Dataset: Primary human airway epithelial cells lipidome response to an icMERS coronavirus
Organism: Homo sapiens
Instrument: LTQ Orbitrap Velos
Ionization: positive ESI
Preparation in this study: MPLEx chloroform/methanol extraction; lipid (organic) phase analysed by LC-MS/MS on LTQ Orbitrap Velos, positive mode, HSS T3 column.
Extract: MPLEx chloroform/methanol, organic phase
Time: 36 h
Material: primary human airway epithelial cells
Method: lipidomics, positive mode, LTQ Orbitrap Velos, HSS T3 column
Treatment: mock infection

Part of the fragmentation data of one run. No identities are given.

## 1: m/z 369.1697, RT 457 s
105.0377:100 249.0607:16 351.1325:14 233.0870:12 263.0687:7 118.9815:7 309.2480:5 185.0757:3 215.0602:3 327.1128:3 295.2300:3 173.0427:2 281.0663:2 352.2756:2

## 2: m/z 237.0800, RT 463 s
195.0357:100 116.9678:54 237.0825:13 134.9783:8 219.1740:4 117.0698:3 105.0333:2 152.9887:2 219.1374:2 177.1635:2

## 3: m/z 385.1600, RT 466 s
249.0859:100 367.1549:65 265.0901:20 118.9969:17 325.1324:7 231.1788:6 368.1754:5 185.1134:4 339.3114:3 113.1029:3 311.2601:3 129.0184:3 105.0518:3 95.0736:3

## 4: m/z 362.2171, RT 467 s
345.1330:100 344.3806:68 99.0358:34 97.0343:15 292.2165:15 304.0161:14 113.0531:13 303.0463:12 157.0300:12 279.0854:11 123.0422:11 101.1078:10 299.0584:9 327.2257:9

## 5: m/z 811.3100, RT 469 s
425.2689:100 409.2196:35 751.4213:35 724.9072:28 626.6631:24 775.3732:19 768.7540:19 793.0339:19 793.7413:17 691.4491:15 529.4202:13 719.1857:13 455.2264:13 729.4792:11

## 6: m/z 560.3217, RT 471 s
174.0798:100 542.2516:55 156.0853:52 543.3900:36 525.3377:24 425.2679:11 517.3645:10 441.2267:10 524.1364:8 475.3075:8 502.1923:8 552.5676:7 516.1509:6 484.3056:6

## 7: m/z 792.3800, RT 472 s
607.7380:100 774.4923:61 662.4740:22 607.0424:22 775.4739:19 406.0685:19 605.6402:18 702.4396:17 499.4399:16 669.2742:15 652.5708:14 729.3496:14 407.4131:13 712.2123:13

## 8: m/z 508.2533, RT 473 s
491.2202:100 122.0862:77 490.3021:44 448.3333:18 473.4216:10 387.3514:8 423.2588:7 388.1495:7 449.1472:7 434.4104:6 393.3244:4 450.1068:4 407.3654:4 123.1006:3

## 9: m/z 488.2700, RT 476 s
470.2126:100 102.0338:92 387.2628:88 471.1997:88 389.1208:56 388.2703:51 386.3402:46 453.3051:29 430.3416:25 444.9939:23 376.2694:23 425.1051:21 429.1536:21 327.3181:18

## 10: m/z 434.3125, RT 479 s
376.2542:100 389.2064:56 388.2426:18 416.2353:16 377.2766:9 417.2449:6 374.3449:3 387.2749:3 398.3122:2

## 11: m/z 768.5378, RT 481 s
750.5010:100 751.6049:54 745.4698:38 692.3955:38 680.9045:36 732.7345:24 648.2631:21 678.3457:19 351.2971:17 663.2787:16 306.9461:15 261.2448:13 618.1155:13 708.3230:13

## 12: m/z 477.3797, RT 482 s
102.1004:100 376.2966:55 377.3206:30 378.3209:7

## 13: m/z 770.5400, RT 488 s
752.5975:100 710.5117:36 629.6570:28 753.4880:27 458.4283:22 570.3967:18 650.4362:18 734.2615:13 735.3850:13 707.3717:13 685.1987:12 425.1732:12 566.6230:12 748.5917:12

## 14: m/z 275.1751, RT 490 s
219.1207:100 257.2150:14 218.1571:9 247.2579:5 258.1488:4 215.1744:3 217.1732:3 239.3011:2

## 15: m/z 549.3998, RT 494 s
156.1380:100 174.1485:30 98.0963:13 376.2588:7

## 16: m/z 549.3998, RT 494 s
531.4438:100 376.3046:59 174.1129:20 156.1340:12 532.1661:4

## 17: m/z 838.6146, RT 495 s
751.6555:100 653.8049:63 208.0282:26 802.9233:22 631.8472:20 749.4375:19 808.6664:16 820.6041:14 741.5061:12 795.4235:12 830.4692:11 705.1467:10 821.3617:10 776.7339:9

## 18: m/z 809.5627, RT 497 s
434.2918:100 791.2822:64 711.5194:31 431.9917:30 433.3023:24 792.6940:19 722.6476:15 705.5305:15 724.8619:15 624.6818:14 493.5422:14 605.6431:13 413.2643:13 765.3903:13

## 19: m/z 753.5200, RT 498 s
377.2621:100 376.2581:53 378.2644:49 302.1763:5 159.9098:4 243.1986:4 106.9235:4 349.3665:4 260.2991:4 676.1345:4 656.9944:4 132.8780:4 488.8549:3 488.8870:3

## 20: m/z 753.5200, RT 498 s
377.2430:100 376.2431:59 378.2422:59

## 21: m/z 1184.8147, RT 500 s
1124.7194:100 1166.6409:33 1153.1599:22 1087.0602:11 834.3926:11 900.3455:10 994.5880:9 899.3893:5 1146.7716:4

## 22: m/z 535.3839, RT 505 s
142.1223:100 160.1328:67 376.2588:14

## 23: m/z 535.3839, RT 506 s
517.3972:100 376.2841:79 160.0810:14 142.0704:6 518.0410:6 377.0123:4

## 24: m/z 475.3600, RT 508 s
376.2591:100 100.1121:67 475.3637:15

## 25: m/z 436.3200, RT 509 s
377.2966:100 376.2489:19 378.2736:11 418.2661:8 419.2696:3

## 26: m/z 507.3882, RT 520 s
132.1471:100 376.3727:26 489.3108:26 420.4461:7 447.3495:5 377.4338:4 490.2406:4 378.3701:3 456.4114:3 463.2285:3 435.3083:3 449.3004:3 131.0751:2 461.8394:2

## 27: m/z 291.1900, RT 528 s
273.1241:100 209.1363:55 274.1175:42 231.1369:26 245.2506:16 148.9775:13 263.2567:13 233.1656:10 175.1115:10 255.1054:10 217.0833:8 218.2048:7 203.1609:6 247.2364:6

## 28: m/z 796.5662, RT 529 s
784.9973:100 778.5027:92 736.6537:80 514.5504:52 761.4701:48 439.4021:28 588.3069:27 213.0899:26 589.7554:26 465.3373:26 641.4998:25 712.0615:22 779.1844:22 704.2986:22

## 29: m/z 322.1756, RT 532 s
304.3040:100 266.1870:32 238.0710:21 305.2048:21 303.3288:18 291.3349:12 264.2116:10 262.2455:10 247.9356:9 292.1838:7 163.1981:7 277.2026:7 278.2654:6 276.2597:6

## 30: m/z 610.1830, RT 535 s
285.0089:100 355.0691:97 221.0838:53 299.0608:47 149.0444:47 239.0942:29 281.0502:28 400.9836:19 418.9940:18 167.0550:17 344.9754:17 225.0425:9 415.0353:9 266.9980:5

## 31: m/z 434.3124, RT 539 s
376.2581:100 381.3145:47 398.3400:26 416.3500:25 380.3296:16 363.3026:13 269.9274:6 189.1278:6 96.1133:5 337.8943:5

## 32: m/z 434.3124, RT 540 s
381.2946:100 376.3275:70 416.4252:46 417.2565:29 363.3033:28 399.3492:18 371.1234:11 398.2649:10 374.1244:8 389.2247:6 215.1300:6 388.1534:6 380.4442:6 391.0034:5

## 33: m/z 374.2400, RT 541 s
357.1909:100 356.2612:94 290.1343:25 296.9349:21 318.3135:20 310.9251:19 365.3516:17 300.1783:15 256.2921:13 314.0504:13 272.2382:13 299.1936:12 339.1373:11 315.2703:10

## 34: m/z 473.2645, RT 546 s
455.2198:100 456.2393:45 413.0816:41 415.3131:31 374.1553:24 414.0698:12 341.1846:11 283.1975:10 411.4155:10 410.3525:9 440.1576:8 327.2278:8 175.2217:8 299.2129:7

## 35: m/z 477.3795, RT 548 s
102.0691:100 376.2883:69 439.3039:23 460.2764:21 459.4265:19 377.3284:13 390.4106:9 378.3273:8 417.0734:6 419.2979:6 441.3940:5 445.2638:5 433.3335:4 375.2759:3

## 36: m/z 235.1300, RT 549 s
217.1158:100 179.0949:20 189.1228:16 178.1600:13 217.8539:11 193.1028:9 175.1877:7 149.0880:6 161.2053:6 135.0208:5 113.1117:4 163.1473:3 136.1069:3 207.2419:3

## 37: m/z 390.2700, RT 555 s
372.1953:100 373.1976:68 306.1755:66 307.2159:33 316.2359:29 355.2674:26 308.2333:25 330.2083:17 293.1309:17 345.2766:13 331.2312:12 326.9905:11 348.3007:11 354.2847:10

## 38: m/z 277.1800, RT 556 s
149.0593:100 109.1010:91 277.1765:56 217.1581:45 259.1686:39 137.0958:32 215.1425:25 93.0698:21 189.1268:14 135.0800:14 155.1062:11 249.2203:9 149.0229:9 221.1169:6

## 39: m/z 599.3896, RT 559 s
298.2060:100 467.3437:88 385.2983:83 216.0701:65 416.3089:59 302.1918:27 581.3110:16 224.1945:13 210.2197:10 538.4851:8 582.3276:6 159.0276:5 184.1410:5 468.2603:5

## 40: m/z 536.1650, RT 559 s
300.0619:100 299.0613:89 149.0446:89 419.8516:61 282.0509:54 281.0507:50 345.9762:42 167.0552:33 416.0363:28 344.9756:27 322.9138:23 150.0434:19 360.8380:18 304.9033:16

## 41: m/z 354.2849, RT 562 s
103.0476:100 175.0681:74 337.2141:39 336.1785:12 295.0163:2

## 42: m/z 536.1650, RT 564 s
299.0614:100 281.0508:58 149.0447:51 415.0362:44 344.9761:21 167.0552:18 359.0280:15 221.0842:11 223.0633:10 341.0171:7 239.0947:6 476.8690:6 417.8569:5 142.1225:4

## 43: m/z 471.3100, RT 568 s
471.3061:100 371.2171:69 331.1857:22 324.2166:10 202.1072:9 424.3052:9 123.1167:6 302.1958:6 162.0758:5 184.1692:4 284.1855:4 415.2426:2

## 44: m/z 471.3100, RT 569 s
371.2355:100 331.2030:19 424.4068:18 302.2997:11 453.2665:10 372.1828:10 454.2401:7 415.3381:6 412.2673:5 411.1078:4 332.2738:4 387.0308:2

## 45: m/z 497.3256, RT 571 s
410.2407:100 479.4372:62 437.2441:35 439.3351:25 480.3248:14 423.3357:11 455.1818:10 367.2927:9 453.0196:7 399.1631:7 275.0453:7 351.1233:6 438.3376:6 462.3870:6

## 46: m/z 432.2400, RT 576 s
415.2257:100 387.2747:43 414.2972:28 344.0923:14 320.9675:9 374.2668:6 372.1676:6 323.0350:6 388.1824:5 396.3328:5 388.9753:5 343.0392:5 397.3009:5 369.3423:4

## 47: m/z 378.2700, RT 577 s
360.1849:100 308.2238:56 295.2172:13 294.3110:13 361.2224:12 293.3069:8 327.3632:5 248.1541:5 318.9807:5 234.2210:5 99.1188:4 342.3513:4 304.1482:4 111.1489:4

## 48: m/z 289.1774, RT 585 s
271.2306:100 272.0959:13 229.2178:13 233.2014:11 261.2032:9 231.2112:8 203.0793:5 247.2794:5 253.1819:4 187.0696:4 191.1900:4 149.0730:4 161.0601:3 205.1763:3

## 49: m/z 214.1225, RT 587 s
196.2001:100 158.0915:39 139.1574:31 153.0499:26 156.0574:15 128.1273:14 157.0508:14 138.1636:13 112.1314:12 172.1610:12 170.1797:11 121.1068:11 114.1062:10 140.1457:8

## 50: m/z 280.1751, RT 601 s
145.0400:100 263.0728:62 89.0134:36 207.0093:23 150.9789:21 262.3088:21 206.0461:15 180.1391:7 205.0862:7 181.1720:5 166.1754:3 150.1731:2

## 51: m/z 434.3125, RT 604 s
416.3465:100 398.3667:26 417.2625:17 376.3639:17 389.2504:7 399.2947:5 377.2521:5 380.4231:5 374.2789:5 425.8408:4 378.3842:4 388.2586:3 210.2623:3 323.0127:3

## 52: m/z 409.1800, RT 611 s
391.2748:100 392.2408:32 349.1969:22 390.4076:22 373.2829:9 140.0780:7 335.2388:7 367.2188:7 351.2538:7 185.1702:7 321.3387:6 365.1276:5 324.0747:5 363.2446:5

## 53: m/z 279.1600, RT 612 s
205.0196:100 261.1502:24 149.0216:19 233.1082:12 219.0337:8 243.2292:7 222.2637:4 223.2189:3 123.1642:3 221.2137:3 203.2164:3 262.2670:2 235.1555:2

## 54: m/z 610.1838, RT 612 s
355.0694:100 285.0091:28 221.0840:26 299.0611:21 149.0446:16 239.0945:13 281.0506:12 400.9839:10 415.0357:10 418.9943:9 344.9758:5 167.0551:5 225.0429:2 489.0544:2

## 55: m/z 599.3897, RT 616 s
298.1388:100 499.3073:66 184.0615:55 216.0267:46 467.3121:28 385.2336:25 302.1580:16 460.4008:11 459.3523:9 581.3180:8 298.8370:5 159.0872:4 500.2564:4 582.2858:4

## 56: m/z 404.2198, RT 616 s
376.2586:100 292.2015:15 302.1859:13 320.1960:4

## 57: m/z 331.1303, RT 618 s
275.0338:100 174.9492:58 231.0284:39 313.1942:26 83.1105:10 271.1611:6 181.0606:5 247.1889:5 273.1593:5 227.0990:5 295.2638:5 285.3073:4 314.1736:4 149.0627:4

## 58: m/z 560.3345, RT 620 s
174.0709:100 542.3372:76 156.0883:43 543.3935:12 448.4272:8 500.1281:7 517.0619:4 475.2590:4 525.3619:4 502.3456:4 501.0782:3 522.1123:2 421.3289:2

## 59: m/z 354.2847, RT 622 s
103.1074:100 175.0908:55 337.2440:35 336.3039:11 175.8662:3

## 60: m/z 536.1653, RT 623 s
299.0613:100 281.0508:58 149.0447:49 415.0360:43 344.9762:21 167.0552:19 359.0281:16 223.0632:10 221.0842:9 341.0175:8 239.0946:6 225.0426:3 503.1062:3 326.9656:3

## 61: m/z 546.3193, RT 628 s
142.1222:100 171.1488:77 160.1327:55 170.1640:7 280.3516:3 471.9696:3 107.0788:3 101.0598:2 492.9347:2

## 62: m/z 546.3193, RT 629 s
528.3324:100 160.0986:88 142.0835:28 529.3198:23 171.1431:12 488.4289:10 511.4144:5 483.3209:5 461.0305:5 487.1227:4 503.0888:4 459.2386:4 486.4765:4 510.3007:4

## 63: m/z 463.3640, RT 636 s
447.1592:100 408.1927:72 455.9052:36 377.2746:36 446.2894:28 407.2020:24 376.3750:9 405.1269:9 421.0479:9 406.2073:8 404.1522:7 429.4928:7 379.0670:7 401.9066:5

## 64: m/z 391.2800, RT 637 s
149.0231:100 307.1848:74 289.1765:34 306.1798:28 373.2333:18 290.1578:17 167.0330:9 149.0602:9 193.1023:6 128.9542:5 90.1274:5 361.2738:5 355.3541:5 201.0657:4

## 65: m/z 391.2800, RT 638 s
374.2905:100 279.1595:59 148.9811:58 373.2989:50 113.0876:31 289.1898:18 307.2116:17 261.1508:11 290.1305:10 167.0255:10 331.2300:7 308.3030:6 333.3680:6 306.1594:6

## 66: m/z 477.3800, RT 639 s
102.0752:100 376.2975:57 459.2455:49 460.2341:42 417.2892:15 250.2911:12 421.2477:12 390.2910:11 357.0648:10 415.0917:9 377.3198:9 461.2357:9 389.2896:8 393.1677:8

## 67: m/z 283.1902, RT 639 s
165.1634:100 283.1877:73 209.1530:73 109.1011:71 163.1478:68 123.1165:54 205.1584:49 233.1531:47 153.0907:46 95.0854:44 195.1011:40 135.0801:38 265.2150:31 251.1634:31

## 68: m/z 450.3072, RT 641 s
392.2531:100 308.1966:53 374.2429:39 450.3069:9 377.2634:3 231.0477:3 96.9505:3 226.0620:2 251.0780:2 177.2079:2 91.0195:2 117.8890:2 158.1268:2

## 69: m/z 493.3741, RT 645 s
392.2886:100 102.0942:48 393.2808:12 394.2917:6 475.2375:6 476.3820:5 433.2744:4 435.4045:3

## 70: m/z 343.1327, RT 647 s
223.1048:100 105.0065:48 221.0739:22 325.2550:5 249.1560:3 243.0454:2 209.1989:2

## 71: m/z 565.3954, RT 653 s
392.2835:100 547.4308:62 174.1185:29 156.0650:14 392.9737:5

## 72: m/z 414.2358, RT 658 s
414.2317:100 397.2315:16 396.2526:10 337.1910:4 356.2315:3 353.9831:3 351.1629:3 357.2686:3 379.2483:2 355.1180:2 326.9244:2 175.0675:1 281.2321:1 367.3412:1

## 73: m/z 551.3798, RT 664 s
392.2623:100 533.4142:43 160.1328:15 142.0977:7 392.8670:4 534.2875:2

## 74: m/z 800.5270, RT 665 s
782.6781:100 715.1569:60 740.1724:54 678.6316:54 779.7627:52 689.4431:50 737.2212:48 615.4925:46 741.3096:46 457.2274:43 791.7639:38 574.2527:36 680.3784:34 776.1541:33

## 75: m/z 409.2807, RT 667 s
391.2784:100 392.3224:68 374.3252:27 349.2018:14 351.2147:12 373.3912:11 363.3290:9 307.2052:9 311.3110:8 356.4221:6 321.1824:5 309.2027:5 367.2840:4 336.3532:4

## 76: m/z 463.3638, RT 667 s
376.2587:100 128.9533:42 407.1293:17 102.1276:8 343.1289:7 340.8328:6 214.9805:6 216.8152:6 403.1876:5 231.2093:5 430.3014:5 212.2025:5 367.7393:5 376.1873:5

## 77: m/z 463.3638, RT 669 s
446.1412:100 376.2917:93 445.2134:46 403.1735:13 407.2651:11 427.4695:9 404.1569:7 379.2675:6 378.4270:6 422.1342:5 405.2761:5 387.3063:5 420.0342:4 375.3434:4

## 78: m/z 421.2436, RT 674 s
319.1674:100 376.2917:36 337.1511:17 375.2672:7 403.4095:4 320.1787:3

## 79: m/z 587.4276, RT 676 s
196.1385:100 124.0766:19 392.2617:11 195.0641:5 196.9662:4 569.4178:3 139.1145:2

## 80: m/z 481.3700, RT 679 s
394.3094:100 393.3027:70 392.2976:21 463.2706:11 421.2387:6 423.3365:5 395.0653:4 407.3503:2 422.3204:2 464.4675:2 445.5153:2 437.2628:2

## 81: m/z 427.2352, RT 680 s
269.1304:100 410.3997:64 409.2133:62 287.2515:25 367.2296:20 129.0181:15 140.1458:14 315.2610:14 381.3506:14 185.0874:10 391.1555:10 368.1713:8 386.1957:5 263.1581:4

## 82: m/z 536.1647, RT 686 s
299.0612:100 281.0507:59 149.0446:50 415.0360:45 344.9760:21 167.0551:17 359.0279:17 223.0632:11 221.0841:10 341.0171:8 239.0944:6 417.8565:5 225.0424:4 476.8693:4

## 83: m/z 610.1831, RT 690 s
355.0693:100 285.0089:28 221.0838:26 299.0609:21 239.0945:15 149.0445:14 281.0506:12 415.0353:9 400.9839:8 418.9946:8 167.0548:5 344.9757:5 225.0427:3 489.0558:2

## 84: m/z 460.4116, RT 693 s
348.2541:100 321.2147:28 140.0757:12 347.2979:7 349.2014:7 443.2420:5 442.2424:4 375.2320:2 322.1561:2 209.1430:2 425.2620:2

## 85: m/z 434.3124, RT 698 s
350.2827:100 416.4375:22 376.2560:19 417.3552:10 374.2723:8 322.8936:7 399.2972:5 349.0543:5 392.3042:4 393.1778:3 351.3109:3 398.3979:3 320.9787:3 356.8379:3

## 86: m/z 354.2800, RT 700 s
103.0400:100 175.0918:58 337.2316:42 336.3435:21 294.2091:2 267.1727:2 308.2427:2

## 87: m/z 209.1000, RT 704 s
191.0857:100 149.1915:20 167.1124:14 151.0580:12 131.0197:11 153.1277:10 135.0597:9 163.1946:9 152.1522:8 111.1268:6 165.1468:5 99.0638:4 123.0809:3 173.1508:3

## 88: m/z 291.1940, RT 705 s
273.2570:100 169.0688:26 235.1943:15 274.1787:14 231.1660:14 190.1198:13 207.1448:13 233.1841:10 249.1307:9 234.1776:9 175.1487:8 149.0080:7 262.9961:6 245.1820:6

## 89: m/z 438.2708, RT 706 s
339.2352:100 357.1461:75 299.2033:46 338.2325:31 128.9531:29 298.2002:17 189.8661:10 164.9276:10 304.2393:10 112.9161:9 158.0399:9

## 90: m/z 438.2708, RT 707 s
422.1993:100 421.2620:41 357.2107:15 379.1009:13 381.2570:11 339.1705:10 394.2573:8 307.2180:7 338.2362:7 407.3285:4 403.3399:4 377.2767:4 393.3490:4 376.6531:4

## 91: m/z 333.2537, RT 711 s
315.1818:100 316.2015:23 273.0748:15 259.2178:11 297.2258:11 287.3257:10 211.1518:9 277.1989:9 289.1554:8 305.2804:8 255.2076:6 207.1736:6 265.2347:6 189.2395:5
